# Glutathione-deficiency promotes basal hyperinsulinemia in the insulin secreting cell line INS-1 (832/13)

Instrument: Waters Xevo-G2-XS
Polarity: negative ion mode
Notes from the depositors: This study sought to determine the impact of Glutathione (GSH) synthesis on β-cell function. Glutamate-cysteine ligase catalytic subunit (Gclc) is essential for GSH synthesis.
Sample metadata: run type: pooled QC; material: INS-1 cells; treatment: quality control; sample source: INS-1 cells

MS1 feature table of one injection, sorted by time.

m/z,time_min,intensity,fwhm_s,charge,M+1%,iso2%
1139.131,4.98,3.1e4,3,1,29,16
143.020,4.98,1.6e4,21,-,-,-
1173.984,4.98,7.8e3,7,1,61,-
1188.982,4.98,7.6e3,9,-,-,-
823.007,4.98,1.8e4,9,-,-,-
889.995,4.99,2.8e4,14,-,-,-
276.991,4.99,7.0e4,13,-,-,-
1038.984,4.99,3.7e4,11,1,23,-
1120.987,4.99,2.9e4,13,1,29,-
441.998,4.99,1.2e4,16,-,-,-
359.997,4.99,7.9e3,21,-,-,-
223.292,5.00,1.3e4,5,-,-,-
608.987,5.00,9.8e3,12,-,-,-
223.170,5.00,6.6e4,18,-,-,-
958.986,5.00,6.2e3,10,-,-,-
1086.990,5.01,1.2e4,17,-,-,-
210.007,5.01,9.8e3,20,-,-,-
1004.988,5.01,8.5e3,15,-,-,-
922.983,5.01,6.3e3,15,-,-,-
1168.991,5.02,1.1e4,17,1,35,-
526.983,5.02,7.3e3,19,-,-,-
593.017,5.03,7.2e3,4,-,-,-
388.226,5.04,5.1e4,16,-,-,-
388.391,5.04,2.8e4,10,-,-,-
306.200,5.04,1.8e4,17,-,-,-
537.250,5.04,8.6e4,15,-,-,-
621.024,5.04,6.2e4,16,-,-,-
455.228,5.04,4.2e4,10,-,-,-
852.018,5.04,2.8e4,16,1,30,-
919.004,5.04,2.6e4,9,1,32,-
457.017,5.04,2.3e4,18,1,13,-
1001.006,5.04,2.1e4,7,1,36,-
619.472,5.04,1.8e4,9,-,-,-
1180.039,5.04,1.7e4,3,-,-,-
1165.014,5.04,1.5e4,15,-,-,-
701.508,5.04,1.5e4,10,-,-,-
537.440,5.04,1.2e4,6,-,-,-
935.025,5.04,8.9e3,16,-,-,-
634.817,5.04,7.5e3,3,-,-,-
1099.033,5.04,6.8e3,14,-,-,-
1070.018,5.04,6.3e3,7,1,43,-
358.995,5.05,1.0e5,13,-,-,-
672.994,5.05,5.1e4,9,1,11,-
754.994,5.05,3.2e4,9,-,-,-
837.000,5.05,2.6e4,12,-,-,-
1083.013,5.05,1.6e4,14,1,44,-
1024.970,5.05,9.5e3,6,-,-,-
1097.027,5.07,8.4e4,15,-,-,-
688.011,5.07,4.6e4,16,1,31,-
783.311,5.07,3.1e4,14,-,-,-
524.003,5.07,2.7e4,18,1,29,-
1083.005,5.07,1.9e4,7,-,-,-
1137.011,5.07,1.2e4,17,-,-,-
511.016,5.07,8.8e3,14,-,-,-
359.993,5.07,8.7e3,4,-,-,-
701.155,5.07,8.2e3,13,-,-,-
675.020,5.07,8.1e3,16,-,-,-
593.027,5.07,8.0e3,5,-,-,-
673.999,5.07,7.2e3,4,-,-,-
837.998,5.07,7.1e3,12,-,-,-
1106.975,5.07,6.7e3,7,-,-,-
616.020,5.08,4.4e4,3,-,-,-
534.016,5.08,3.7e4,4,-,-,-
698.023,5.08,3.5e4,4,-,-,-
452.013,5.08,2.8e4,4,-,-,-
370.011,5.08,2.7e4,4,-,-,-
288.008,5.08,2.0e4,3,-,-,-
780.023,5.08,1.8e4,5,-,-,-
944.024,5.08,1.3e4,11,-,-,-
1026.029,5.08,1.1e4,3,-,-,-
206.004,5.08,1.0e4,3,-,-,-
1108.027,5.08,8.2e3,10,-,-,-
124.000,5.08,7.6e3,7,-,-,-
511.023,5.08,7.3e3,3,-,-,-
472.034,5.08,1.6e4,14,-,-,-
865.332,5.10,1.3e4,13,-,-,-
868.041,5.10,6.8e3,9,-,-,-
552.463,5.10,3.5e4,13,-,-,-
470.433,5.10,3.2e4,15,-,-,-
470.540,5.10,1.7e4,13,-,-,-
470.255,5.10,1.0e4,15,-,-,-
947.348,5.10,8.9e3,12,-,-,-
552.578,5.11,6.9e4,14,-,-,-
634.623,5.11,3.4e4,10,-,-,-
552.701,5.11,3.3e4,13,-,-,-
634.504,5.11,2.4e4,12,-,-,-
552.276,5.11,1.4e4,14,-,-,-
1026.019,5.11,8.8e3,7,-,-,-
714.938,5.12,7.8e3,3,-,-,-
786.034,5.12,7.8e3,15,-,-,-
1019.999,5.12,6.9e3,6,-,-,-
1008.968,5.12,6.8e3,4,-,-,-
1032.045,5.12,7.7e3,13,-,-,-
1114.046,5.12,6.2e3,5,-,-,-
1002.010,5.12,6.1e3,9,-,-,-
307.027,5.13,7.0e4,18,-,-,-
1179.031,5.14,6.4e4,15,-,-,-
1113.047,5.14,2.9e4,14,-,-,-
1151.023,5.14,2.6e4,16,-,-,-
919.004,5.14,1.6e4,9,-,-,-
